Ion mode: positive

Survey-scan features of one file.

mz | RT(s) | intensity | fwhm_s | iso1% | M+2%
594.592 | 1059 | 6.7e1 | 4 | - | -
596.621 | 1059 | 6.1e1 | 5 | - | -
580.596 | 1059 | 5.9e1 | 6 | - | -
634.630 | 1060 | 6.3e1 | 12 | - | -
624.638 | 1060 | 4.8e1 | 3 | - | -
632.609 | 1060 | 5.4e1 | 4 | - | -
608.613 | 1061 | 6.2e1 | 3 | 62 | -
634.886 | 1061 | 5.5e1 | 8 | - | -
562.543 | 1061 | 5.4e1 | 15 | - | -
607.604 | 1061 | 5.1e1 | 7 | - | -
622.629 | 1062 | 7.6e1 | 8 | - | -
338.351 | 1062 | 4.7e1 | 5 | - | -
664.687 | 1062 | 5.9e1 | 5 | - | -
631.592 | 1062 | 4.8e1 | 9 | - | -
550.534 | 1062 | 4.8e1 | 7 | - | -
590.570 | 1063 | 5.8e1 | 11 | - | -
580.584 | 1063 | 5.7e1 | 5 | - | -
552.558 | 1063 | 5.1e1 | 9 | - | -
646.633 | 1064 | 7.1e1 | 8 | - | -
610.627 | 1064 | 6.7e1 | 7 | - | -
564.558 | 1064 | 5.2e1 | 5 | - | -
568.588 | 1064 | 5.2e1 | 12 | - | -
576.559 | 1064 | 4.9e1 | 17 | - | -
690.690 | 1064 | 4.8e1 | 2 | - | -
636.641 | 1064 | 6.9e1 | 17 | - | -
632.612 | 1064 | 6.7e1 | 5 | - | -
616.587 | 1064 | 4.8e1 | 3 | - | -
594.599 | 1065 | 7.3e1 | 5 | - | -
554.573 | 1065 | 5.4e1 | 22 | - | -
604.581 | 1065 | 5.6e1 | 5 | - | -
595.594 | 1065 | 5.0e1 | 7 | - | -
688.671 | 1066 | 4.7e1 | 5 | - | -
602.572 | 1066 | 4.7e1 | 6 | - | -
590.572 | 1067 | 5.2e1 | 2 | - | -
103.962 | 1068 | 1.2e2 | 9 | - | -
144.987 | 1068 | 3.5e2 | 15 | - | -
146.987 | 1068 | 1.8e2 | 15 | - | -
105.960 | 1068 | 5.9e1 | 6 | - | -
490.826 | 1069 | 9.2e2 | 2 | - | -
486.832 | 1069 | 1.7e2 | 3 | - | -
487.829 | 1069 | 7.8e1 | 2 | - | -
527.864 | 1069 | 7.0e1 | 2 | - | -
149.959 | 1069 | 3.6e2 | 2 | - | -
115.970 | 1069 | 1.1e2 | 2 | - | -
223.996 | 1070 | 1.4e2 | 4 | - | -
153.961 | 1070 | 1.3e2 | 3 | - | -
270.898 | 1070 | 1.1e2 | 5 | - | -
102.513 | 1070 | 8.8e1 | 2 | - | -
284.917 | 1070 | 6.8e1 | 3 | - | -
117.967 | 1070 | 4.7e1 | 3 | - | -
243.894 | 1070 | 1.3e2 | 3 | 24 | -
137.972 | 1070 | 5.9e1 | 3 | - | -
358.823 | 1070 | 4.8e1 | 4 | - | -
201.014 | 1071 | 1.1e2 | 15 | - | -
420.806 | 1071 | 5.0e1 | 4 | - | -
282.921 | 1071 | 1.1e2 | 5 | - | -
241.891 | 1073 | 5.0e2 | 6 | - | -
213.896 | 1073 | 9.2e1 | 5 | - | -
254.927 | 1073 | 6.7e1 | 4 | - | -
131.936 | 1073 | 1.2e2 | 3 | - | -
172.962 | 1073 | 1.1e2 | 4 | - | -
128.958 | 1076 | 1.5e2 | 19 | - | -
158.967 | 1077 | 2.9e2 | 19 | - | -
182.990 | 1077 | 2.4e2 | 7 | - | -
154.999 | 1077 | 2.2e2 | 22 | - | -
304.903 | 1077 | 5.5e1 | 6 | - | -
169.985 | 1077 | 5.3e1 | 8 | - | -
172.001 | 1077 | 5.1e1 | 7 | - | -
270.897 | 1077 | 4.8e1 | 2 | - | -
142.969 | 1078 | 8.7e1 | 32 | - | -
130.973 | 1079 | 1.7e2 | 19 | - | -
147.975 | 1079 | 6.9e1 | 10 | - | -
110.022 | 1079 | 2.2e2 | 16 | - | -
408.803 | 1079 | 8.5e1 | 3 | - | -
453.801 | 1079 | 6.6e1 | 9 | - | -
159.975 | 1080 | 7.9e1 | 12 | - | -
139.971 | 1080 | 9.6e1 | 11 | - | -
113.966 | 1081 | 6.1e2 | 27 | - | -
258.896 | 1081 | 2.0e2 | 18 | - | -
159.977 | 1082 | 6.8e1 | 8 | - | -
182.992 | 1082 | 1.9e2 | 9 | - | -
408.797 | 1082 | 7.3e1 | 16 | - | -
114.973 | 1083 | 7.0e1 | 25 | - | -
363.805 | 1083 | 8.0e1 | 5 | - | -
141.960 | 1084 | 7.3e2 | 48 | - | -
111.976 | 1084 | 7.9e1 | 14 | - | -
287.899 | 1085 | 1.3e2 | 18 | - | -
185.990 | 1085 | 4.9e1 | 11 | - | -
246.873 | 1087 | 1.9e2 | 16 | - | -
139.973 | 1087 | 8.0e1 | 7 | - | -
246.870 | 1087 | 1.9e2 | 14 | - | -
159.974 | 1091 | 5.2e1 | 9 | - | -
139.969 | 1093 | 7.3e1 | 5 | - | -
139.972 | 1095 | 6.1e1 | 3 | - | -
128.960 | 1099 | 5.3e1 | 5 | - | -
139.970 | 1101 | 5.7e1 | 16 | - | -
130.975 | 1104 | 5.9e1 | 10 | - | -
258.892 | 1105 | 5.9e1 | 7 | - | -
118.951 | 1119 | 4.7e1 | 4 | - | -
118.949 | 1138 | 5.1e1 | 11 | - | -
